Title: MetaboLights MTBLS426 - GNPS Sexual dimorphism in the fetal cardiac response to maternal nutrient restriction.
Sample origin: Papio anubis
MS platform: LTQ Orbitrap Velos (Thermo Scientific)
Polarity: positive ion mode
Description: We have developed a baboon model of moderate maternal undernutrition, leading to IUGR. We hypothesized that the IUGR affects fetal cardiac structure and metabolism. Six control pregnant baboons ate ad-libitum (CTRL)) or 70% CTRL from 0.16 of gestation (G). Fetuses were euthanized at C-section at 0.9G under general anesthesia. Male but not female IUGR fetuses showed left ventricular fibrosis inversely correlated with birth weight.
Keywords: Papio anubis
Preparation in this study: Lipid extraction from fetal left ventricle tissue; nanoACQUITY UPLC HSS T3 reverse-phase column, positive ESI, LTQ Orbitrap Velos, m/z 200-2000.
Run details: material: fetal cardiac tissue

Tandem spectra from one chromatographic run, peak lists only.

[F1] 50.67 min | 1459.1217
{703.6906|390  704.6913|482  705.7321|267  756.7336|523  757.7108|835  758.6874|546  771.7229|81  772.7050|58  939.7543|401  940.7567|999  941.7631|814}

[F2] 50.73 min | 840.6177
{184.0086|42  653.7086|121  654.7519|164  655.7129|999  782.7607|52}

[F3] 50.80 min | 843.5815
{184.0045|350  343.3580|110  507.4315|139  548.3600|124  564.4051|252  573.4276|554  602.7685|112  627.9048|111  636.7759|149  656.7528|414  657.7350|290  658.6816|999  660.6588|145  661.5909|669  719.6459|210  720.7343|121  724.7250|156  746.7827|148  784.6738|299  785.6671|849  811.9169|124  825.8304|437}

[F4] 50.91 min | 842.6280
{184.0359|405  185.0324|123  265.1712|48  546.5302|161  571.4830|63  572.6471|502  629.6235|55  655.0059|117  655.7203|293  656.8066|178  657.7770|999  701.5900|43  755.7654|65  782.8690|51  783.6537|195  784.7982|500  799.6570|69  800.7592|41  804.8076|54  810.7955|175  824.7297|124}

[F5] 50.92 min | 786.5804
{184.0732|999  185.0768|288  186.0776|267  187.0810|52}

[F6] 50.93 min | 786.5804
{184.0552|999  185.0460|311  186.0526|250  187.0997|46  726.6780|184  727.6743|151}

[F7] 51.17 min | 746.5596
{184.0642|999  185.0382|235  186.0604|84  621.6755|48  622.6412|200}

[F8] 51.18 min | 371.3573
{135.0364|326  148.0610|341  149.0794|315  161.0893|333  162.1364|462  176.1114|325  190.1149|430  204.1228|436  205.1435|309  216.1595|505  219.2054|306  234.2156|485  243.1781|363  244.1827|999  245.2674|554  258.2133|460  259.2440|466  260.2431|584  261.2512|328  274.2532|414  288.2565|581  289.2985|557}

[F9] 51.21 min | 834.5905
{184.0309|999  185.0111|208  186.0228|58  207.9566|44  627.6893|74  649.6722|343  736.7397|50  747.6641|132}

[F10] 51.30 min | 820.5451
{338.3455|204  385.3435|999  436.3346|207  637.5718|52  761.5930|535  802.6611|176}

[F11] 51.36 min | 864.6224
{124.9992|40  184.0731|999  266.0634|58  502.3297|366  584.3201|59  679.5662|111  681.3871|48  804.5401|90}

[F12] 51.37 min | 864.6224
{184.0778|42  502.4463|290  584.4211|88  653.7552|112  679.7170|999  804.6972|215  806.7165|207  846.7801|49}

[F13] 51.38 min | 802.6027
{184.0312|291  338.4201|52  502.4723|42  603.6882|387  617.7593|96  619.6050|143  647.7448|65  661.8738|55  743.5942|616  744.7006|999  784.7103|121}

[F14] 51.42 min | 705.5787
{184.0300|999  185.0207|278  186.0088|99  686.6812|64  687.7054|121}

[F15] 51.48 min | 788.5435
{184.0178|165  603.6667|999  647.6403|178}

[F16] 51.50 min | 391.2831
{113.0738|209  148.9924|999  167.0077|233  261.2730|97  279.1894|865}

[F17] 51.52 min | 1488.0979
{706.6738|875  707.6565|597  720.6691|120  721.6681|88  744.6772|87  745.7283|61  782.7301|999  783.6968|856  796.7332|128  797.7217|126  889.6427|42  965.7643|49  966.8185|58  1430.1355|79}

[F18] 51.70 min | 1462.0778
{706.6742|930  707.6808|754  720.6858|129  721.6649|111  756.6963|999  757.6743|968  770.7150|137  771.6976|140  889.6774|50  890.7289|47  939.6630|54  940.7566|74  1404.2111|104}

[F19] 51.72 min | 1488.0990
{706.6299|731  720.6294|100  782.6417|999  796.6589|129  965.7535|60  1429.1010|46}

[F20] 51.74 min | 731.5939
{184.0287|999  185.0431|261  186.0322|96  671.5958|46  672.6125|47  713.8228|144}

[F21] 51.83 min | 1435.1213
{706.7079|803  720.7201|92  728.7937|55  729.7725|642  889.7538|999}

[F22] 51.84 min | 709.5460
{184.0565|999  185.0204|352  186.0063|223}

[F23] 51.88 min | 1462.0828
{706.6880|833  720.7164|99  756.7108|999  770.7457|139  939.7983|64  1403.1742|59}

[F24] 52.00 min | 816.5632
{183.9693|254  184.9479|48  629.6576|117  630.6999|186  631.6541|999  718.6608|88  757.5857|108}

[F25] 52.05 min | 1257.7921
{348.3394|358  468.4395|234  500.5878|523  566.5662|529  855.3049|461  864.6479|602  872.8765|296  891.7758|345  932.8087|630  966.9540|511  971.6904|300  1001.6726|436  1012.1027|275  1036.8948|264  1096.0555|239  1104.0598|567  1116.8870|999  1128.5591|641  1214.0529|334  1225.9742|269  1239.9752|750  1240.9707|518}

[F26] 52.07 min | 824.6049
{183.9727|999  184.9612|244  185.9695|103  639.6649|140  707.8124|50}

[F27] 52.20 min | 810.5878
{124.9998|88  184.0732|999  185.0768|216  186.0776|109}

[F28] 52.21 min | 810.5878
{184.0797|999  185.0391|248  186.0312|119}

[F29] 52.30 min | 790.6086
{184.0477|389  605.7332|180  649.6777|999  692.6647|78  732.7333|110}

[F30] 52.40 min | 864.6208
{184.0711|47  526.5429|41  651.7751|98  679.7742|999  732.6898|74  733.7348|398  806.7645|156}
